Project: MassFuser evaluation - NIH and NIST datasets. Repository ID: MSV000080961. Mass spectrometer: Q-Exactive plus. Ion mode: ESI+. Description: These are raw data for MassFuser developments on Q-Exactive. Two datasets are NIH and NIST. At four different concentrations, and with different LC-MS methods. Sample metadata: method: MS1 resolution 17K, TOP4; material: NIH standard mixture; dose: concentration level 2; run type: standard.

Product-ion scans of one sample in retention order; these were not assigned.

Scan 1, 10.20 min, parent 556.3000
73.0292 44 | 89.0598 94 | 137.0599 449 | 145.0645 86 | 146.1296 41 | 151.0392 71 | 162.0676 181 | 163.0757 347 | 171.0809 95 | 175.0756 58 | 177.0914 216 | 178.0993 180 | 203.1070 608 | 208.9579 41 | 221.1178 999 | 222.1205 50 | 249.0921 50 | 259.1332 68 | 547.7747 44

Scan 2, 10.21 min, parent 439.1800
52.9837 14 | 153.1059 18 | 173.9375 17 | 195.0295 75 | 238.9948 26 | 249.0761 30 | 254.0188 95 | 255.0263 40 | 293.0443 90 | 293.3236 21 | 311.0546 552 | 312.0577 74 | 339.0843 308 | 365.1022 64 | 383.1129 999 | 384.1183 124 | 384.3924 17 | 439.1822 29

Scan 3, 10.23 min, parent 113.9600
55.9348 59 | 62.0243 62 | 69.0702 14 | 70.0655 21 | 71.0294 999 | 71.9296 44 | 72.0811 41 | 72.9374 177 | 73.0763 15 | 79.0545 36 | 80.0346 258 | 81.9959 16 | 90.0007 154 | 90.9476 78 | 91.0011 150 | 91.9999 12 | 96.0809 80 | 97.0839 13 | 99.0063 54 | 100.0061 54 | 100.0243 47 | 113.9639 12

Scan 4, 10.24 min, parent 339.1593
85.0767 22 | 107.0712 22 | 121.0290 28 | 135.9696 22 | 150.1880 24 | 243.1014 234 | 267.1015 96 | 269.9933 28 | 283.0602 407 | 284.0641 58 | 307.0970 27 | 321.1488 999 | 321.1846 46 | 322.1529 124

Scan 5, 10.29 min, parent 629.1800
50.0285 12 | 73.0288 15 | 89.0600 85 | 133.0859 20 | 135.9444 12 | 189.0526 19 | 218.0542 19 | 238.9952 276 | 254.0188 999 | 255.0234 112 | 267.7239 15 | 303.1600 15 | 304.0916 34 | 307.0960 420 | 322.1025 92 | 323.0849 117 | 329.0780 331 | 330.0829 21 | 395.8590 14

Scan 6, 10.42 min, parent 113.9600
55.9349 79 | 59.0607 14 | 62.0244 40 | 70.0653 15 | 71.0295 999 | 71.9297 57 | 72.0811 20 | 72.9375 194 | 73.0763 14 | 80.0345 235 | 81.0146 12 | 81.9958 14 | 90.0009 138 | 90.9477 69 | 91.0010 208 | 96.0808 108 | 99.0061 113 | 100.0061 44 | 100.0246 22 | 113.9636 22

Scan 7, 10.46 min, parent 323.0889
120.8795 34 | 177.0907 51 | 206.9298 56 | 224.9394 106 | 270.1870 29 | 291.9652 29 | 307.0598 148 | 308.0673 279 | 323.0916 999

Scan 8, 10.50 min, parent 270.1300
56.9653 787 | 67.9294 45 | 70.9808 282 | 88.9910 104 | 151.0754 999 | 177.0914 70 | 191.0541 411 | 200.0602 279 | 213.0872 67 | 215.0834 223 | 222.0906 902 | 231.0960 850

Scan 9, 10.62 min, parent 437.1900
55.8993 32 | 89.0079 37 | 89.9384 38 | 99.0901 45 | 151.0755 293 | 152.0795 51 | 157.0723 52 | 253.0858 148 | 277.1057 53 | 303.7624 42 | 340.1675 80 | 355.1914 69 | 437.1943 999

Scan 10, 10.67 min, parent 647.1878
73.0283 21 | 89.0598 46 | 99.8514 26 | 133.0866 27 | 253.0858 999 | 254.0899 91 | 307.9840 21 | 335.0889 828 | 336.0928 104 | 373.2321 21 | 460.2935 27

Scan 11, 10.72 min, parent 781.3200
55.0548 30 | 83.0493 999 | 97.9018 26 | 227.0715 165 | 251.0696 32 | 283.8796 28 | 291.6993 32 | 327.1218 46 | 349.1049 124 | 409.1257 704 | 409.1746 47 | 410.1309 59 | 552.2874 35

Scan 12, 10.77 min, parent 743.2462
55.0547 49 | 83.0493 999 | 84.0526 23 | 175.0396 11 | 227.0705 187 | 228.0736 18 | 229.0865 11 | 245.0806 37 | 251.0676 50 | 281.1165 52 | 309.1107 14 | 327.1225 118 | 328.1263 13 | 349.1051 131 | 350.1088 13 | 357.1101 172 | 358.1139 14 | 409.1260 904 | 410.1293 104 | 427.1374 11

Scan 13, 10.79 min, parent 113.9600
55.9349 83 | 59.0609 11 | 60.0448 19 | 62.0243 43 | 69.0702 18 | 71.0294 999 | 71.9296 81 | 72.0810 19 | 72.9375 180 | 74.0600 13 | 79.0544 18 | 80.0346 200 | 81.9962 15 | 90.0007 154 | 90.9476 93 | 91.0010 224 | 96.0808 96 | 99.0060 74 | 100.0059 83 | 100.0241 21 | 108.9586 13 | 113.9633 17

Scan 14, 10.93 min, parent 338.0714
54.9281 49 | 92.8590 76 | 151.1123 142 | 277.3215 67 | 315.8858 218 | 338.0716 999

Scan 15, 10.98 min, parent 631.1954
56.9342 21 | 73.9118 18 | 84.9022 21 | 89.0599 50 | 133.0856 22 | 140.1301 24 | 167.0082 22 | 207.1640 23 | 242.7317 25 | 315.8721 24 | 317.1144 814 | 318.1187 117 | 337.0682 999 | 338.0732 50 | 515.5292 32

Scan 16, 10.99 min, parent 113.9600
55.9348 70 | 56.0502 14 | 62.0242 41 | 69.0701 18 | 70.0656 14 | 71.0294 999 | 71.9297 42 | 72.0811 21 | 72.9375 197 | 73.0761 17 | 79.0544 40 | 80.0346 217 | 81.9960 18 | 90.0008 173 | 90.9477 64 | 91.0008 190 | 91.9999 13 | 96.0806 101 | 99.0061 95 | 100.0060 51 | 100.0242 18 | 113.9636 22

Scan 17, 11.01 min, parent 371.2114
52.9273 14 | 56.9654 33 | 57.0082 17 | 62.8904 16 | 88.9914 16 | 98.9754 166 | 115.0069 84 | 116.9859 105 | 133.0170 66 | 134.9962 34 | 267.1629 999 | 268.1667 87 | 269.1779 169 | 285.1719 148 | 307.1945 29 | 325.2042 240 | 326.2088 21 | 343.2146 41 | 371.2101 546

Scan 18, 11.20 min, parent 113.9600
55.9349 51 | 59.0609 15 | 62.0243 34 | 69.0703 20 | 70.0656 12 | 71.0294 999 | 71.9295 65 | 72.0810 19 | 72.9374 153 | 74.0603 11 | 80.0345 224 | 81.9960 16 | 90.0008 160 | 90.9478 79 | 91.0009 184 | 91.9997 19 | 96.0807 81 | 99.0058 104 | 100.0060 54 | 100.0243 43 | 113.9637 15

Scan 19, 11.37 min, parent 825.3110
57.0704 161 | 85.0649 13 | 163.0392 119 | 175.0397 10 | 227.0704 275 | 228.0738 15 | 245.0807 492 | 246.0844 37 | 251.0680 102 | 255.1001 12 | 269.0803 79 | 287.0911 11 | 299.0917 85 | 300.0934 10 | 329.1399 76 | 351.1205 167 | 377.1363 87 | 411.1416 999 | 412.1458 96 | 437.1508 155 | 438.1597 30

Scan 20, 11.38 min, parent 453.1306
57.0704 469 | 58.0738 36 | 85.0650 34 | 163.0386 20 | 175.0394 36 | 217.0858 25 | 227.0704 485 | 228.0737 129 | 245.0809 785 | 246.0845 229 | 251.0689 137 | 251.0915 19 | 252.0725 36 | 329.1382 99 | 330.1420 56 | 351.1208 214 | 352.1237 90 | 411.1417 999 | 412.1455 567 | 413.1469 58 | 447.3481 25 | 453.1302 23

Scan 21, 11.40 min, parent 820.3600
57.0704 299 | 85.0648 36 | 85.1038 13 | 119.0852 23 | 147.8643 16 | 163.0391 87 | 227.0706 449 | 228.0741 27 | 245.0807 648 | 246.0845 29 | 261.9310 17 | 269.0804 36 | 287.0912 22 | 299.0913 27 | 329.1384 999 | 330.1414 115 | 355.1558 31 | 741.2025 17

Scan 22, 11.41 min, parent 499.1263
69.0703 140 | 90.9766 36 | 111.0549 34 | 163.0391 999 | 164.0431 27 | 181.0496 121 | 219.1019 44 | 241.0863 46 | 255.1016 187 | 269.0806 737 | 287.0912 169 | 299.0905 561 | 300.0941 38 | 305.1168 46 | 326.1380 30 | 337.1450 39 | 385.1349 41 | 385.9972 31 | 409.4827 32

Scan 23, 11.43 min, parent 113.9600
55.9349 74 | 62.0243 67 | 69.0701 13 | 71.0294 999 | 71.9296 24 | 72.0812 17 | 72.9375 179 | 79.0545 19 | 80.0346 212 | 81.9961 38 | 86.0596 12 | 90.0008 173 | 90.9476 74 | 91.0010 216 | 91.9995 12 | 96.0807 68 | 97.0649 13 | 99.0058 79 | 100.0059 60 | 100.0245 46 | 108.9582 13 | 113.9637 16

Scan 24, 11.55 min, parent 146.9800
62.9296 11 | 64.9276 147 | 82.9379 12 | 84.9599 81 | 88.9524 36 | 97.0079 12 | 105.9539 96 | 118.9675 24 | 121.9661 19 | 122.0192 25 | 122.9694 12 | 123.0227 11 | 123.9645 999 | 124.0150 350 | 146.9804 44

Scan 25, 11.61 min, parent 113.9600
55.9349 55 | 59.0609 19 | 62.0242 45 | 69.0701 19 | 71.0294 999 | 71.9297 44 | 72.0811 38 | 72.9374 161 | 79.0545 37 | 80.0346 210 | 81.9961 14 | 90.0009 154 | 90.9478 68 | 91.0009 247 | 91.9997 45 | 94.0451 11 | 96.0808 50 | 99.0060 95 | 100.0062 71 | 100.0243 41 | 109.0112 12 | 113.9636 19

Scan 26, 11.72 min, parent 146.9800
58.9360 11 | 64.9277 170 | 84.9598 100 | 88.9529 20 | 90.9481 17 | 105.9535 90 | 106.9045 12 | 118.9679 40 | 121.9664 16 | 122.0197 21 | 123.9645 999 | 124.0150 353 | 127.8307 13 | 142.0262 40 | 146.9810 18

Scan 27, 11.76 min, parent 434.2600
59.0496 60 | 66.9393 48 | 79.0691 51 | 84.9598 910 | 89.9894 50 | 102.9701 114 | 106.8771 55 | 120.0888 69 | 133.9109 68 | 135.0794 57 | 192.8335 60 | 357.2087 428 | 375.2206 868 | 393.2310 999 | 411.2422 397 | 412.2456 94

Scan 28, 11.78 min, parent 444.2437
67.0464 61 | 95.0984 67 | 135.9548 68 | 148.0412 67 | 182.1749 70 | 284.1887 73 | 324.1388 93 | 344.1808 276 | 347.1678 118 | 362.1901 999

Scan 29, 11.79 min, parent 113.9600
55.9350 42 | 59.0608 11 | 62.0243 38 | 69.0702 19 | 71.0294 999 | 71.9296 52 | 72.0811 15 | 72.9374 233 | 73.0763 17 | 79.0544 21 | 80.0345 177 | 81.9961 16 | 90.0009 197 | 90.9478 98 | 91.0009 193 | 91.9999 17 | 96.0809 59 | 99.0062 101 | 100.0061 78 | 100.0245 21 | 108.9583 12 | 113.9636 16

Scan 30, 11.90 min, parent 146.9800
64.9277 175 | 84.9598 74 | 88.9529 16 | 97.0078 11 | 104.0458 14 | 105.9541 117 | 118.9674 38 | 120.9649 12 | 121.9662 13 | 122.0190 18 | 123.9646 999 | 124.0152 266 | 142.0255 36 | 146.9809 43

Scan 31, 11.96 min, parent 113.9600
55.0185 12 | 55.9349 68 | 62.0243 49 | 69.0704 21 | 71.0295 999 | 71.9297 56 | 72.0813 22 | 72.9375 242 | 73.0762 17 | 79.0546 38 | 80.0347 201 | 81.9960 16 | 86.0604 13 | 90.0010 178 | 90.9478 101 | 91.0010 198 | 91.9998 56 | 96.0810 52 | 97.0650 13 | 99.0061 97 | 100.0061 43 | 100.0243 46

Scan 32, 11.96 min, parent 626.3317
211.0758 80 | 226.2539 64 | 229.0862 999 | 233.9744 66 | 247.0969 518 | 261.1035 61 | 313.9083 62 | 320.0950 69 | 326.1033 473 | 338.1041 298 | 409.2763 82 | 506.2945 214 | 536.3077 69

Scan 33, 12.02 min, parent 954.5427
132.0821 31 | 142.0479 123 | 325.9657 34 | 351.3027 29 | 416.0998 31 | 431.3261 38 | 439.0614 35 | 477.3307 67 | 564.3626 999 | 565.3696 131 | 850.7286 43

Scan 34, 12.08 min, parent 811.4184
146.9824 162 | 151.8268 24 | 152.9903 24 | 203.0453 36 | 221.0554 56 | 321.1454 159 | 357.8562 25 | 421.2329 999 | 422.2364 107

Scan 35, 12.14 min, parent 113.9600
55.9350 63 | 59.0609 17 | 62.0243 46 | 69.0703 13 | 71.0295 999 | 71.9297 57 | 71.9404 12 | 72.0811 17 | 72.9375 208 | 73.0763 15 | 79.0547 12 | 80.0347 160 | 81.9960 11 | 90.0009 209 | 90.9478 83 | 91.0011 163 | 91.9995 15 | 96.0808 60 | 99.0061 95 | 100.0060 56 | 100.0245 38 | 113.9637 33

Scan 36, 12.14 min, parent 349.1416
60.9944 28 | 79.0217 27 | 90.9765 54 | 234.1434 34 | 349.1417 999

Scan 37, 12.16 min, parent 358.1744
52.8981 18 | 90.9771 29 | 93.0699 23 | 135.0443 78 | 157.1013 24 | 163.1116 70 | 173.0966 42 | 189.0568 20 | 201.0912 43 | 203.0708 102 | 215.0702 33 | 217.0868 33 | 227.0714 22 | 229.0863 999 | 230.0897 279 | 287.0855 36 | 288.0889 111 | 289.0922 23 | 325.1441 35 | 326.1471 43 | 358.1738 104

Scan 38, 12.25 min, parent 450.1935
62.0690 48 | 126.9967 56 | 343.1216 385 | 355.1219 99 | 409.1654 999 | 410.1685 91 | 427.1792 813

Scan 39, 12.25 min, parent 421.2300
71.0618 29 | 74.0619 38 | 146.9821 311 | 221.0554 87 | 321.1436 304 | 357.0063 52 | 358.0128 53 | 362.6708 41 | 375.0144 75 | 380.2612 48 | 421.2334 999

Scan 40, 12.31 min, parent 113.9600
55.9349 57 | 62.0241 71 | 69.0702 17 | 70.0656 13 | 71.0294 999 | 71.9297 66 | 71.9407 15 | 72.0811 22 | 72.9375 264 | 73.0762 20 | 79.0545 48 | 80.0346 184 | 90.0008 209 | 90.9478 117 | 91.0008 225 | 91.9997 21 | 96.0809 59 | 99.0060 96 | 100.0061 89 | 100.0245 41 | 108.9578 16 | 113.9639 18

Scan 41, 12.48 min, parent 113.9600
55.9350 53 | 59.0609 20 | 62.0242 43 | 71.0294 999 | 71.9296 58 | 72.0811 20 | 72.9375 237 | 73.0764 13 | 79.0543 15 | 80.0346 198 | 84.8805 13 | 90.0009 224 | 90.9478 95 | 91.0009 260 | 91.9997 59 | 95.0601 17 | 96.0808 63 | 99.0061 122 | 100.0059 88 | 100.0247 19 | 108.9585 17 | 113.9640 43

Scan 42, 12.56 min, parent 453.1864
101.0510 26 | 121.0463 26 | 345.1383 45 | 411.1863 195 | 412.1894 37 | 429.1953 424 | 430.1985 235 | 453.1888 999

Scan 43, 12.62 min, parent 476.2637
149.9190 79 | 236.9926 98 | 312.0964 84 | 330.1089 396 | 337.1421 82 | 368.1633 508 | 369.1706 264 | 384.1543 84 | 399.1823 999 | 445.1751 164

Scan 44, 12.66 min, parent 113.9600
55.9350 48 | 62.0243 52 | 67.0296 11 | 69.0702 12 | 71.0295 999 | 71.9297 56 | 72.0811 16 | 72.9375 210 | 73.0765 37 | 79.0546 14 | 80.0346 195 | 81.9961 11 | 90.0008 267 | 90.9479 101 | 91.0009 206 | 91.9997 22 | 96.0810 38 | 99.0059 91 | 100.0060 59 | 100.0246 40 | 108.9584 16 | 113.9636 21

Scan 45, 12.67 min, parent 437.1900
51.8959 40 | 88.0072 39 | 227.2013 182 | 235.9781 67 | 357.9344 44 | 437.1933 999

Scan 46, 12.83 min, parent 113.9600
55.9349 35 | 59.0609 13 | 62.0243 53 | 67.0294 12 | 69.0703 13 | 71.0295 999 | 71.9296 51 | 71.9408 11 | 72.0810 19 | 72.9375 252 | 79.0545 18 | 80.0346 160 | 90.0009 231 | 90.9480 103 | 91.0009 229 | 91.9996 13 | 96.0809 46 | 99.0062 125 | 100.0058 81 | 100.0244 51 | 113.9639 18

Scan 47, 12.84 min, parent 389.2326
89.0599 41 | 120.1489 21 | 136.0517 39 | 151.0757 999 | 152.0793 24 | 166.0623 44 | 167.0559 138 | 181.0862 377 | 184.8896 29 | 207.1909 25 | 220.1464 31 | 221.1538 183 | 222.1580 28 | 223.0639 279 | 225.0431 242 | 226.0430 32 | 251.1653 171 | 283.0286 32 | 299.0612 236 | 300.0608 26 | 340.8214 117 | 389.2316 27

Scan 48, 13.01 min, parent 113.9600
55.9350 52 | 59.0610 20 | 62.0244 61 | 69.0703 20 | 71.0295 999 | 71.9297 53 | 72.0811 20 | 72.9375 251 | 73.0764 18 | 79.0546 20 | 80.0346 216 | 81.9959 12 | 90.0009 239 | 90.9479 106 | 91.0010 263 | 91.9997 12 | 96.0806 41 | 99.0061 141 | 100.0060 86 | 100.0244 17 | 108.9584 12 | 113.9638 37

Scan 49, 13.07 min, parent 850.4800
285.1114 12 | 301.1062 18 | 316.1309 352 | 317.1358 27 | 332.1254 17 | 347.1500 116 | 386.2092 49 | 402.2036 79 | 417.2279 999 | 418.2314 102

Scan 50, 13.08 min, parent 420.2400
286.1173 74 | 287.1177 116 | 288.1225 24 | 302.1101 157 | 303.1124 202 | 304.1164 27 | 316.1296 157 | 317.1338 594 | 318.1367 999 | 319.1399 255 | 334.1328 62 | 347.1402 34 | 348.1539 123 | 349.1557 337 | 350.1587 94 | 373.1931 29 | 387.2094 31 | 388.2165 149 | 403.2096 24 | 404.2099 293 | 405.2135 83 | 420.2355 251

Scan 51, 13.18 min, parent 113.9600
55.9349 72 | 59.0610 18 | 62.0244 54 | 69.0704 14 | 71.0295 999 | 71.9297 50 | 72.0813 23 | 72.9375 221 | 73.0765 18 | 79.0544 40 | 80.0347 197 | 86.0610 12 | 90.0008 233 | 90.9478 99 | 91.0010 210 | 91.9995 22 | 94.0453 12 | 96.0808 46 | 99.0062 137 | 100.0061 95 | 100.0245 22 | 108.9586 21

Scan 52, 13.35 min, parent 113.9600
55.9350 44 | 56.0501 12 | 59.0610 17 | 60.0450 10 | 62.0243 52 | 67.0295 11 | 71.0294 999 | 71.9297 41 | 71.9407 10 | 72.0812 16 | 72.9375 249 | 73.0764 19 | 79.0545 17 | 80.0347 165 | 90.0008 213 | 90.9477 112 | 91.0008 237 | 91.9995 17 | 96.0810 42 | 99.0061 101 | 100.0058 73 | 100.0244 14

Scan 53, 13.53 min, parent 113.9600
55.9350 45 | 59.0608 36 | 62.0243 38 | 69.0702 15 | 71.0294 999 | 71.9297 53 | 72.0811 14 | 72.9374 197 | 73.0765 17 | 79.0543 14 | 80.0346 199 | 90.0008 223 | 90.9477 94 | 91.0009 232 | 92.0000 16 | 96.0806 35 | 99.0060 132 | 100.0058 67 | 100.0246 12 | 108.9586 12

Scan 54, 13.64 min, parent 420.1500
56.9654 214 | 59.0609 463 | 212.8384 34 | 285.0827 61 | 285.1112 370 | 335.1315 311 | 344.2968 65 | 353.1430 999 | 354.1461 134 | 365.1034 206 | 371.1541 204 | 420.1497 39

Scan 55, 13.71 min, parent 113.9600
55.9350 48 | 59.0609 21 | 60.0450 12 | 62.0242 20 | 71.0294 999 | 71.9296 59 | 71.9406 18 | 72.0811 20 | 72.9374 204 | 73.0763 36 | 79.0546 18 | 80.0346 244 | 90.0009 206 | 90.9479 80 | 91.0009 259 | 91.9997 18 | 96.0808 37 | 97.0648 14 | 99.0061 137 | 100.0058 96 | 100.0243 35 | 113.9637 35

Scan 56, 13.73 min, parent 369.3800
86.0966 27 | 124.0870 47 | 186.0673 21 | 227.1250 21 | 324.3259 999 | 325.3289 120 | 369.3849 606

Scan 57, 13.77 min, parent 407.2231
50.0232 50 | 69.0703 435 | 137.0233 274 | 160.0177 74 | 163.0391 999 | 173.0585 82 | 189.1285 71 | 201.0130 97 | 267.1014 253 | 281.1814 73 | 283.0952 310

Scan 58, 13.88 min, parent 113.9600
55.0547 11 | 55.9349 50 | 59.0609 40 | 62.0243 54 | 71.0294 999 | 71.9297 62 | 72.0812 20 | 72.9374 177 | 73.0764 17 | 79.0545 14 | 80.0346 180 | 81.9960 12 | 90.0008 219 | 90.9478 59 | 91.0009 226 | 96.0808 40 | 99.0060 134 | 100.0056 59 | 100.0245 43 | 108.9583 12 | 113.9639 12

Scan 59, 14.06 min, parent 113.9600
55.9349 36 | 59.0609 37 | 62.0242 23 | 69.0703 14 | 71.0294 999 | 71.9296 48 | 72.0812 34 | 72.9374 202 | 73.0764 20 | 79.0545 23 | 80.0347 189 | 81.9961 18 | 90.0008 351 | 90.9478 103 | 91.0009 206 | 91.0576 11 | 91.9999 22 | 96.0808 36 | 99.0060 149 | 100.0057 103 | 100.0243 53 | 108.9579 11

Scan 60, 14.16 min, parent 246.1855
69.0704 29 | 74.9837 13 | 86.0969 16 | 112.0758 292 | 124.0870 999 | 128.9512 59 | 146.9614 18 | 176.1877 17 | 176.9721 172 | 189.1149 22 | 194.9828 25 | 204.9674 63 | 246.1855 345
